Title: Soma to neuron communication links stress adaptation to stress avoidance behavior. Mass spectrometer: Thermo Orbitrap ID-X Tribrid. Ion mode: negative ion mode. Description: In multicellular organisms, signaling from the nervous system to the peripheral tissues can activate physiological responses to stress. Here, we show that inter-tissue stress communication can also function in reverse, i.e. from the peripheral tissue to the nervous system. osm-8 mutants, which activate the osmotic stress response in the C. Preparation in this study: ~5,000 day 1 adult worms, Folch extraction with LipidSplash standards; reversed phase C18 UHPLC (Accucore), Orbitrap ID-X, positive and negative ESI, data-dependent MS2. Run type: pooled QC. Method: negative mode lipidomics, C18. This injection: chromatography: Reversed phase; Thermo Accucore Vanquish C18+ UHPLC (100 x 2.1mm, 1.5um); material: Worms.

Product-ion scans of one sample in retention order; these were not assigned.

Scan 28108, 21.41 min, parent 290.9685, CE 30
strong (>30%): 61.988
medium (5-30%): 59.014 60.396 76.888 85.161

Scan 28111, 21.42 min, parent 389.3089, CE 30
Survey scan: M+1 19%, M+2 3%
strong (>30%): 59.014

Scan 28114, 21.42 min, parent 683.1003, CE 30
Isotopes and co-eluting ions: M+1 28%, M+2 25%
strong (>30%): 85.890 485.769 563.259 563.619 627.425

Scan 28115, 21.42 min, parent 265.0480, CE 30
strong (>30%): 121.030 187.542
medium (5-30%): 88.304 132.398

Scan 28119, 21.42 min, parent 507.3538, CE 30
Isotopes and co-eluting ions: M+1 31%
strong (>30%): 59.014 65.670 111.706 139.203 201.685 217.195 313.367

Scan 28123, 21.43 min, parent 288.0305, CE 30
strong (>30%): 59.014
medium (5-30%): 203.973 227.973
weak (<5%): 185.963 228.981

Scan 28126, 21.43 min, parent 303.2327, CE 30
strong (>30%): 52.399 59.014 63.401 68.836 113.715 179.360 201.832 303.236

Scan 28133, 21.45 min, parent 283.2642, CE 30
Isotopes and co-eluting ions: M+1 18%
strong (>30%): 283.264
weak (<5%): 283.329 283.346

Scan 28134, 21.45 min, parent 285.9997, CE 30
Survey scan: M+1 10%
strong (>30%): 59.014
medium (5-30%): 201.979 203.078 225.979

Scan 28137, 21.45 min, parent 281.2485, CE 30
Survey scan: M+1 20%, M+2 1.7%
strong (>30%): 281.249
weak (<5%): 116.972

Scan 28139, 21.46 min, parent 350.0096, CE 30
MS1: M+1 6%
strong (>30%): 121.030
medium (5-30%): 52.902 54.914 59.014

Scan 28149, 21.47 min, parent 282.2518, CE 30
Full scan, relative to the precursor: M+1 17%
strong (>30%): 282.252
weak (<5%): 59.014 61.988 83.050 97.066 99.046 112.986 118.970 121.029 201.026 237.992 239.201 240.871

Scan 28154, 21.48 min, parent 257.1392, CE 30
strong (>30%): 203.973 257.140

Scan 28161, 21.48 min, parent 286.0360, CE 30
strong (>30%): 59.014
medium (5-30%): 199.876 201.978 225.952 225.980

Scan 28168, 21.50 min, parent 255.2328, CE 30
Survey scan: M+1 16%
strong (>30%): 255.233
weak (<5%): 255.162 255.203 255.288 255.303

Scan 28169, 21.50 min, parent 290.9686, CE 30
strong (>30%): 61.988
medium (5-30%): 59.014 75.480 105.767

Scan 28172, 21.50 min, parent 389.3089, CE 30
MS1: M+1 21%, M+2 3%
strong (>30%): 59.014

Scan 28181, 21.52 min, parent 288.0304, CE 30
strong (>30%): 59.014
medium (5-30%): 203.973 227.973
weak (<5%): 185.962 228.980

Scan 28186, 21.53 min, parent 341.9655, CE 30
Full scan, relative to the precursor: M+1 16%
strong (>30%): 112.985
medium (5-30%): 61.988 68.996 204.128 215.931 239.041 283.240

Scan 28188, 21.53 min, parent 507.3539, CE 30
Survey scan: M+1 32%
strong (>30%): 59.014
medium (5-30%): 65.910 274.943 357.668 391.695 447.335

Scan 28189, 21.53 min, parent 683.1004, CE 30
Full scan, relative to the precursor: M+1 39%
strong (>30%): 76.949 425.311 495.976

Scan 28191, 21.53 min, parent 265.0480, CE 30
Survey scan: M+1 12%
strong (>30%): 121.029
medium (5-30%): 67.735 99.898 111.753

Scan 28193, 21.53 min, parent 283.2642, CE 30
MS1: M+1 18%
strong (>30%): 283.264
weak (<5%): 283.330 283.346

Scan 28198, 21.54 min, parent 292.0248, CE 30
strong (>30%): 59.014 61.988 193.159 248.201
medium (5-30%): 178.163

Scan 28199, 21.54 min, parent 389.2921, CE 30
strong (>30%): 59.014

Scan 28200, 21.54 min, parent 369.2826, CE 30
strong (>30%): 369.282
medium (5-30%): 55.966 59.014 99.009 141.017 175.818

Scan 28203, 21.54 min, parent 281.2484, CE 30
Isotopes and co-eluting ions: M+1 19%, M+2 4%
strong (>30%): 281.249
weak (<5%): 281.330

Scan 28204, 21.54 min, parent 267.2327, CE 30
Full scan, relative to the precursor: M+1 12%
strong (>30%): 267.233
medium (5-30%): 54.174 75.267 106.478 150.294

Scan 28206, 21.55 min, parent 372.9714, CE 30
strong (>30%): 61.988
medium (5-30%): 59.014 142.945 143.992 146.841

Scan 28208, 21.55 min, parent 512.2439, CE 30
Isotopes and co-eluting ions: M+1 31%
strong (>30%): 68.000 261.330 280.878 385.101 424.058

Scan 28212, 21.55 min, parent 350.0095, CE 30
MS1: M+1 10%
strong (>30%): 121.030
medium (5-30%): 59.014 151.842 181.150

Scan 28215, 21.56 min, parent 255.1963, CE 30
strong (>30%): 255.233
weak (<5%): 255.204

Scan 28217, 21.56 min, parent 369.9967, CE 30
strong (>30%): 59.014
medium (5-30%): 158.845 280.851

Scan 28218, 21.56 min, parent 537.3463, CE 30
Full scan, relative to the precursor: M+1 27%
strong (>30%): 59.014 108.980 151.092 182.063 229.938 435.220 458.691 477.331

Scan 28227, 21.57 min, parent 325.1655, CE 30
strong (>30%): 59.014 59.958 129.171 225.151 325.169

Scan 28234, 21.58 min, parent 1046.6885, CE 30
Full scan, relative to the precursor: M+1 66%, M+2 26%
strong (>30%): 129.835 138.033 141.859 149.040 151.930 171.127 177.116 181.023 186.815 192.774 207.990 209.123 219.905 245.986 257.290 316.364 345.193 389.846 390.767 399.298 525.705 636.516 645.975 655.995 757.291 792.651 816.294 816.485 822.767 843.236 903.862 979.220 989.935 1016.284

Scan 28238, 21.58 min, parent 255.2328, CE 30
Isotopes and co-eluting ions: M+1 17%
strong (>30%): 255.233
weak (<5%): 255.162 255.204 255.304

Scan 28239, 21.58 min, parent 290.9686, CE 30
strong (>30%): 61.988
medium (5-30%): 59.014
weak (<5%): 102.916 184.955 217.909

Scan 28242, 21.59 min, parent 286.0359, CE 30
strong (>30%): 59.014
medium (5-30%): 201.980 202.791 225.980 226.168

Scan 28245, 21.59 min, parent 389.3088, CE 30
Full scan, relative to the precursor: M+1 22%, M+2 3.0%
strong (>30%): 59.014
